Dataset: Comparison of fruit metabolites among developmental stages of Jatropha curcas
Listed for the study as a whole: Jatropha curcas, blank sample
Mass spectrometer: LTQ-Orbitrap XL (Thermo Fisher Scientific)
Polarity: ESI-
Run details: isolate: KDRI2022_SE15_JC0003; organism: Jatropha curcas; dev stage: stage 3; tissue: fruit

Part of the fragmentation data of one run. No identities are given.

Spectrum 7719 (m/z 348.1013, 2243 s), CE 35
large (>10%): m/z 207.0951,304.0210

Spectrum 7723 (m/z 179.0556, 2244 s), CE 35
large (>10%): m/z 161.0170,143.0553,89.0292,118.9946,87.0162,130.9183,113.1353,148.9289
small (<10%): m/z 125.1171,101.1055,140.9938,158.8043,106.9269,71.0960

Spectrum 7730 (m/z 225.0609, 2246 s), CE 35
large (>10%): m/z 179.0687

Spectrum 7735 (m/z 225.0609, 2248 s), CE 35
large (>10%): m/z 178.9711

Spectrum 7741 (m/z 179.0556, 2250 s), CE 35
large (>10%): m/z 161.0596,89.0302,143.0761,119.0981,130.8820,113.0616,101.0777
small (<10%): m/z 87.1157,148.9365,158.9877,125.0607,117.0963,151.0604,71.0631

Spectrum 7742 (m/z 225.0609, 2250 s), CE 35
large (>10%): m/z 178.9798

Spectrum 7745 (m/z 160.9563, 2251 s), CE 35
large (>10%): m/z 124.9763,131.0832,113.0955,97.0666,101.0249,88.9851,143.0676,85.0285
small (<10%): m/z 133.0928,83.0708,73.1051,71.0359,87.0595,99.0779

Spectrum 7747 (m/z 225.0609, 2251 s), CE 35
large (>10%): m/z 178.9955

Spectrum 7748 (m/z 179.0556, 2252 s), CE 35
large (>10%): m/z 160.9505,142.9993,89.0465,118.9981,130.9384,87.0908
small (<10%): m/z 113.1487,116.9263,159.0806,101.0171,149.0220,125.1318,71.0717

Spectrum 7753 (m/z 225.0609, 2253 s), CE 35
large (>10%): m/z 179.0377
small (<10%): m/z 207.0978

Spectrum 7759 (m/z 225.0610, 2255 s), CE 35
large (>10%): m/z 178.9267
small (<10%): m/z 207.0535

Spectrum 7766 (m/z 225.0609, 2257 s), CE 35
large (>10%): m/z 178.9578

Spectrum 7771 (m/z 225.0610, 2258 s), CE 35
large (>10%): m/z 178.9585

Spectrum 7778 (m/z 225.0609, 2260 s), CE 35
large (>10%): m/z 179.0106

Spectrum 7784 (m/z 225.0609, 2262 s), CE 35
large (>10%): m/z 178.9856
small (<10%): m/z 207.1456

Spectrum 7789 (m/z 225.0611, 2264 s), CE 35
large (>10%): m/z 179.0491

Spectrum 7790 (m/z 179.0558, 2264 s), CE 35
large (>10%): m/z 161.0698,143.1383,89.0127,118.9739,130.9470,113.1193
small (<10%): m/z 87.0289,101.0205,148.9277,71.1002,117.0447,158.9377,141.1001

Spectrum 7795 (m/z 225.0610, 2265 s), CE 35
large (>10%): m/z 179.0446

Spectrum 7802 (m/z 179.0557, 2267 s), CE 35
large (>10%): m/z 161.0853,89.0913,143.0877,119.0259,113.0634,131.0749,87.0899
small (<10%): m/z 125.0199,149.0031,100.9682,70.9780,116.9825,158.9689,106.8908

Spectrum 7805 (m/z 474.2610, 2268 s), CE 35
large (>10%): m/z 277.2166

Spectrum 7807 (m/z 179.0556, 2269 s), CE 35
large (>10%): m/z 161.0435,89.0152,143.1036,118.9993,113.0919,130.9466,87.0830
small (<10%): m/z 101.1022,71.0646,149.0036,116.9936,125.1090,59.0725,159.1695

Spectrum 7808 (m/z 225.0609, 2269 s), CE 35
large (>10%): m/z 178.9875

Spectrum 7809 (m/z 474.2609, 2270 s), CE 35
large (>10%): m/z 277.2632
small (<10%): m/z 214.2006

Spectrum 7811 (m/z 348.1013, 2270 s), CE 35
large (>10%): m/z 207.0350,304.0699

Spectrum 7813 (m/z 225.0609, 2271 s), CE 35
large (>10%): m/z 179.0596
small (<10%): m/z 207.0594

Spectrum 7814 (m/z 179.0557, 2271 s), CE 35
large (>10%): m/z 160.9738,143.0620,89.0104,119.0149,113.1011,131.0213
small (<10%): m/z 101.0481,159.0974,148.9034,117.0150,71.0657,141.1790,124.9082,98.9263

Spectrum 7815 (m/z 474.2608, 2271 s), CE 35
large (>10%): m/z 277.2345

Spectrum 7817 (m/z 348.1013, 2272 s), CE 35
large (>10%): m/z 207.0396,304.0123

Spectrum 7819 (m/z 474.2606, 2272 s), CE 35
large (>10%): m/z 277.2122
small (<10%): m/z 214.1908

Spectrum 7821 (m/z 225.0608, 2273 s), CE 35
large (>10%): m/z 178.9708

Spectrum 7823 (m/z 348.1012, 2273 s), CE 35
large (>10%): m/z 207.0051,304.1312

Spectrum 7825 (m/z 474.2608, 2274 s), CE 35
large (>10%): m/z 277.1970
small (<10%): m/z 214.1491

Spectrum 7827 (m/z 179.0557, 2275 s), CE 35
large (>10%): m/z 160.9391,143.0483,88.9814,118.9729,113.0573,130.9864
small (<10%): m/z 148.9912,87.0892,100.9961,117.1499,141.0693,125.0273,158.9779,59.0244

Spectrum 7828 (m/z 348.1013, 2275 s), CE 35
large (>10%): m/z 207.0332,304.0697

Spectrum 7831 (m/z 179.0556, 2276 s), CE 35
large (>10%): m/z 160.9610,143.0625,88.9585,119.0090,130.9440
small (<10%): m/z 87.0094,101.0217,149.0010,117.0943,159.0333,70.9942,99.0029,124.8380

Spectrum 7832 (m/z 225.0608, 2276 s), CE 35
large (>10%): m/z 178.9507

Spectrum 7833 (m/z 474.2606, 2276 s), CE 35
large (>10%): m/z 277.1964

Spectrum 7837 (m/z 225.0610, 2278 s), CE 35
large (>10%): m/z 178.9670

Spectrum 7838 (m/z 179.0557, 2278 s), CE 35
large (>10%): m/z 161.0738,143.0626,88.9368,119.0439,113.0842,87.0669,131.0815
small (<10%): m/z 149.0484,117.0578,71.0373,159.0610,125.1012,141.0659,59.0364

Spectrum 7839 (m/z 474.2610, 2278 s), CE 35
large (>10%): m/z 277.1872

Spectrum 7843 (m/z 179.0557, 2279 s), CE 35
large (>10%): m/z 161.0159,143.0809,88.9555,118.9863,130.9672,113.0331,87.0641,101.0433
small (<10%): m/z 149.0121,71.0278,158.9625,125.0925,117.0267

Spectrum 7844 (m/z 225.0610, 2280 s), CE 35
large (>10%): m/z 179.0370
small (<10%): m/z 207.1057

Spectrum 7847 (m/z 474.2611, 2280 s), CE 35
large (>10%): m/z 277.2043

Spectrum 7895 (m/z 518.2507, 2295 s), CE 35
large (>10%): m/z 431.1154,153.0832

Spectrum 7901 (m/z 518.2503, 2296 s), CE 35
large (>10%): m/z 431.1725,153.0174

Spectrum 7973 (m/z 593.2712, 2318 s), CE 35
large (>10%): m/z 315.0349,241.0496,223.0446,277.1700,333.1762
small (<10%): m/z 413.1259

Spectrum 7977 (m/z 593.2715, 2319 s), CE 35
large (>10%): m/z 315.1595,241.0281,223.0458,277.3176,333.1335
small (<10%): m/z 413.2787,259.0067

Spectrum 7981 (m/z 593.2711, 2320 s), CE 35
large (>10%): m/z 315.0146,240.9905,277.1973,222.9874,333.1434
small (<10%): m/z 259.0391,413.0399

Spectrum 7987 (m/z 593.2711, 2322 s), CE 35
large (>10%): m/z 315.1171,241.0881,223.0052,277.2449,333.1459
small (<10%): m/z 413.0230,258.9409

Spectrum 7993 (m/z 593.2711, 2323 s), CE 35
large (>10%): m/z 315.0706,241.0055,223.0521,277.2796,333.0675
small (<10%): m/z 259.1360

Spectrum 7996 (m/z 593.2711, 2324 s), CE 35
large (>10%): m/z 315.0531,241.0501,223.0152,316.0904,277.2212,278.1940,242.1185,333.0942
small (<10%): m/z 224.0568,259.0656,334.1517,413.1544

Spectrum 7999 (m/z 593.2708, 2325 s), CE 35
large (>10%): m/z 315.0738,241.0885,222.9830,277.2358,333.0604
small (<10%): m/z 413.2202

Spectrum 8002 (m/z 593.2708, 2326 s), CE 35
large (>10%): m/z 315.0648,241.0163,222.9948,277.2415,316.0389,278.3013
small (<10%): m/z 333.0566,242.0566,224.0249,259.1449,413.1129,414.1865,334.0418

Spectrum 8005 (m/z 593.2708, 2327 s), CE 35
large (>10%): m/z 315.0817,241.0068,223.0172,277.3245,333.1273
small (<10%): m/z 259.1172

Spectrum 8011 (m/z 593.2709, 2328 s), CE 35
large (>10%): m/z 315.0533,241.0312,222.9827,277.2869,333.1152
small (<10%): m/z 413.1399,259.1274

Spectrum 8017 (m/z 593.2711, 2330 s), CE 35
large (>10%): m/z 315.0246,241.0621,277.1988,222.9505,333.1607
small (<10%): m/z 258.9972,413.1935

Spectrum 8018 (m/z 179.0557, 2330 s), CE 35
large (>10%): m/z 161.0198,143.0914,89.0322,118.9810,131.0580,113.0899
small (<10%): m/z 101.0059,87.0703,149.0730,116.9043,159.1893,125.0978,141.0412

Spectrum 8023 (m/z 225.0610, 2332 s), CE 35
large (>10%): m/z 179.0456

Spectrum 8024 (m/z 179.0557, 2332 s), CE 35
large (>10%): m/z 161.0205,89.0326,143.1003,119.0312,131.0812,87.0131
small (<10%): m/z 113.0223,100.9772,148.9611,117.0000,141.1171,125.0605,71.0737

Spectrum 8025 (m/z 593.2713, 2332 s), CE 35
large (>10%): m/z 314.9925,240.9910,277.1695,222.9483
small (<10%): m/z 333.1801,413.2052,259.0556

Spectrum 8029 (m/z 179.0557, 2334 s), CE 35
large (>10%): m/z 161.0594,89.0143,143.0880,119.0056,131.0067
small (<10%): m/z 113.0455,117.1384,148.9987,101.0569,71.0759,125.0192,59.0553

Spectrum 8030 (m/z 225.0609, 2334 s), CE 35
large (>10%): m/z 179.0056
small (<10%): m/z 207.1457

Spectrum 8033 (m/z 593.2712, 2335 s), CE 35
large (>10%): m/z 315.0287,241.0647,223.0784,333.1245

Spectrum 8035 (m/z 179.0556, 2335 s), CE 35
large (>10%): m/z 161.0690,89.0349,143.1495,119.0052,131.0054
small (<10%): m/z 87.0905,101.1263,148.9588,159.0446,113.0211,117.1058,106.8787,71.0606,135.1214

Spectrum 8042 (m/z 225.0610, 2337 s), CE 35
large (>10%): m/z 178.9693
small (<10%): m/z 207.1215

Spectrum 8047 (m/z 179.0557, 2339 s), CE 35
large (>10%): m/z 160.9914,142.9830,89.0685,118.9464,131.0059,87.0828,113.0783
small (<10%): m/z 101.0923,149.1023,159.0733,71.0318,125.0878,141.1046,75.0990

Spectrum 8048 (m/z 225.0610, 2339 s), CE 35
large (>10%): m/z 179.0550
small (<10%): m/z 207.1578

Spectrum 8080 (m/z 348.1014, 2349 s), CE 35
large (>10%): m/z 207.1371,304.1248

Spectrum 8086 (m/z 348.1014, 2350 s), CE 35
large (>10%): m/z 207.0510,304.0604

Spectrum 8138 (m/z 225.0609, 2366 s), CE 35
large (>10%): m/z 179.0544
small (<10%): m/z 207.1418

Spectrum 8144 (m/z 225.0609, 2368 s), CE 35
large (>10%): m/z 179.0582
small (<10%): m/z 207.0930

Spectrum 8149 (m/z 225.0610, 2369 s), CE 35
large (>10%): m/z 179.0629
small (<10%): m/z 207.1688

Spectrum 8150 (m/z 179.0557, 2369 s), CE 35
large (>10%): m/z 161.0384,143.1157,88.9583,118.9783,130.9658,113.0785
small (<10%): m/z 149.0105,101.0369,117.0575,71.0873,106.8872,125.0632,158.8930,140.9537

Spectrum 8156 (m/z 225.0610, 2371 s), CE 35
large (>10%): m/z 178.9693
small (<10%): m/z 207.0849

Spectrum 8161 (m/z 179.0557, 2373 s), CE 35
large (>10%): m/z 160.9700,143.0369,89.0347,119.0046,87.0141,113.0187,148.9704,131.0190,159.0439
small (<10%): m/z 116.9867,101.0776,140.9898,71.0904,125.0736

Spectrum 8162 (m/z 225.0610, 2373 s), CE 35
large (>10%): m/z 179.0665
small (<10%): m/z 207.0932

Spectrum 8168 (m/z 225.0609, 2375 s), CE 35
large (>10%): m/z 178.9847
small (<10%): m/z 207.1345

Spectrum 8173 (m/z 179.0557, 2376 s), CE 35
large (>10%): m/z 161.0749,143.0273,89.0194,118.9980,113.0986,130.9422,148.9000,101.1163
small (<10%): m/z 86.9942,159.0809,141.0537

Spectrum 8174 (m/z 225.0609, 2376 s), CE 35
large (>10%): m/z 179.0876
small (<10%): m/z 207.1736

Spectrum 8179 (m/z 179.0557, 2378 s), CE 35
large (>10%): m/z 161.0643,142.9981,89.0499,118.9678,131.0332
small (<10%): m/z 113.0795,87.0196,148.9822,159.0562,101.1133,71.0522,117.1512,125.0603,135.1282

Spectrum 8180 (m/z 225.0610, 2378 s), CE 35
large (>10%): m/z 178.9480
small (<10%): m/z 207.0607

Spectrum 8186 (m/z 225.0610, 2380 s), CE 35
large (>10%): m/z 178.9599
small (<10%): m/z 207.1943

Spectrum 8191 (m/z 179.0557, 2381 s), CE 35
large (>10%): m/z 161.0564,143.0712,88.9542,118.9949,130.9754
small (<10%): m/z 87.0247,113.0319,159.0816,149.0564,101.0759,125.1033,71.0640,117.0253

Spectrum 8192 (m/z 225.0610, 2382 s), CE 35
large (>10%): m/z 178.9656
small (<10%): m/z 207.0372

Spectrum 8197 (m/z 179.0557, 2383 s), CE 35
large (>10%): m/z 161.0544,89.0754,143.0847,118.8997,130.9912
small (<10%): m/z 113.0899,87.0701,117.0514,101.0484,71.0550,159.1173,107.0242,141.0503,148.9661

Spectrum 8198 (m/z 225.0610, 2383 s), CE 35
large (>10%): m/z 179.0528
small (<10%): m/z 207.0977

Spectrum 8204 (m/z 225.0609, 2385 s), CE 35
large (>10%): m/z 179.0506
small (<10%): m/z 207.0730

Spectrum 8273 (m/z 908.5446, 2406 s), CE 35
large (>10%): m/z 516.1003,891.6470,751.9074,281.2812,845.3726

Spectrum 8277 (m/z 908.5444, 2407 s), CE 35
large (>10%): m/z 699.3922,671.4826,806.9197

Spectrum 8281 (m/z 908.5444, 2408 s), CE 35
large (>10%): m/z 635.0679,774.7165,834.5729,753.1166

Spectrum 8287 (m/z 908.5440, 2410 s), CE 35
large (>10%): m/z 670.0536,391.1148,850.8550
